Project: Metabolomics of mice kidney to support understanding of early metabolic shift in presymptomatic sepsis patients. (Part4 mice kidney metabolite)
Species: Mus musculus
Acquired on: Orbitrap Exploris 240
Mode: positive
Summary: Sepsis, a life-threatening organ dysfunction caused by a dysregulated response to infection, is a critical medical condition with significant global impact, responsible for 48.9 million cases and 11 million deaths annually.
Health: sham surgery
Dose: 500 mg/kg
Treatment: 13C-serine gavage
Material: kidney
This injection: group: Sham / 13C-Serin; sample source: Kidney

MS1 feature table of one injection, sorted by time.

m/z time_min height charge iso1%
218.150 1.55 1.9e5 - -
204.123 1.55 1.9e5 - -
154.059 1.55 1.8e5 - -
252.144 1.55 1.7e5 - -
116.107 1.55 1.6e5 - -
220.118 1.55 1.3e5 - -
194.048 1.55 1.2e5 - -
227.114 1.55 9.9e4 - -
299.055 1.55 9.9e4 - -
218.113 1.55 9.5e4 - -
127.050 1.55 9.2e4 - -
246.181 1.56 7.7e5 - -
347.229 1.56 3.3e5 - -
80.049 1.56 3.0e5 - -
141.066 1.56 2.4e5 - -
143.082 1.56 2.3e5 - -
148.060 1.56 2.1e5 - -
172.992 1.56 1.8e5 - -
119.959 1.56 1.6e5 - -
255.145 1.59 7.7e5 1 13
210.061 1.59 2.6e5 - -
260.197 1.59 1.2e5 - -
244.129 1.59 1.0e5 - -
152.071 1.60 6.6e5 1 11
224.076 1.60 1.3e5 - -
242.087 1.60 1.2e5 - -
247.042 1.61 1.9e5 - -
189.039 1.61 1.3e5 - -
233.113 1.61 1.1e5 - -
225.124 1.61 9.7e4 - -
186.106 1.62 1.2e6 1 7
116.071 1.62 1.0e6 - -
132.102 1.62 3.0e5 - -
292.018 1.62 1.9e5 - -
521.106 1.62 1.7e5 - -
260.124 1.62 1.6e5 - -
259.093 1.62 1.4e5 - -
365.106 1.62 1.2e5 - -
252.078 1.62 1.1e5 - -
247.140 1.62 1.0e5 - -
523.104 1.62 9.2e4 - -
113.060 1.63 1.7e5 - -
277.103 1.63 1.5e5 - -
171.076 1.63 1.0e5 - -
161.092 1.65 9.4e5 1 7
144.065 1.65 7.3e5 1 8
175.108 1.66 2.0e5 - -
116.107 1.66 1.5e5 - -
217.118 1.67 1.8e5 - -
148.133 1.67 1.3e5 - -
187.058 1.67 1.2e5 - -
246.108 1.68 1.4e5 - -
236.113 1.68 1.4e5 1 12
217.068 1.68 9.3e4 - -
303.166 1.71 1.6e5 - -
188.115 1.71 1.1e5 - -
248.113 1.73 4.3e5 1 11
141.066 1.73 4.0e5 1 9
189.123 1.73 1.7e5 - -
190.107 1.73 1.0e5 - -
305.146 1.73 9.7e4 - -
89.964 1.75 6.7e5 - -
190.144 1.75 1.3e5 - -
73.969 1.76 2.9e5 - -
127.073 1.76 2.0e5 - -
302.067 1.76 1.5e5 - -
144.048 1.77 2.3e5 - -
204.147 1.77 1.6e5 - -
179.128 1.77 1.1e5 2 20
176.139 1.78 9.5e5 1 9
187.108 1.78 7.1e5 1 9
171.076 1.78 4.2e5 1 9
117.066 1.78 4.1e5 - -
357.250 1.78 1.0e5 1 18
69.045 1.79 4.9e5 - -
232.129 1.79 3.1e5 - -
292.114 1.79 1.3e5 - -
360.224 1.81 3.9e5 1 18
173.092 1.81 1.1e5 - -
229.118 1.82 5.4e5 1 9
399.145 1.82 3.0e5 1 20
229.129 1.82 2.2e5 - -
269.113 1.82 1.6e5 - -
253.130 1.83 1.1e6 1 10
123.055 1.83 7.2e5 1 6
218.011 1.83 6.6e5 1 5
405.156 1.83 4.4e5 - -
289.085 1.83 4.3e5 - -
324.059 1.83 1.5e5 - -
235.119 1.83 1.3e5 - -
301.151 1.83 1.2e5 - -
353.054 1.83 9.7e4 - -
255.098 1.84 8.2e5 1 16
406.163 1.84 3.2e5 - -
101.060 1.84 2.0e5 - -
335.090 1.84 9.8e4 - -
278.153 1.85 4.1e5 1 14
176.164 1.85 2.1e5 - -
177.087 1.86 5.0e5 1 7
104.071 1.87 5.9e5 - -
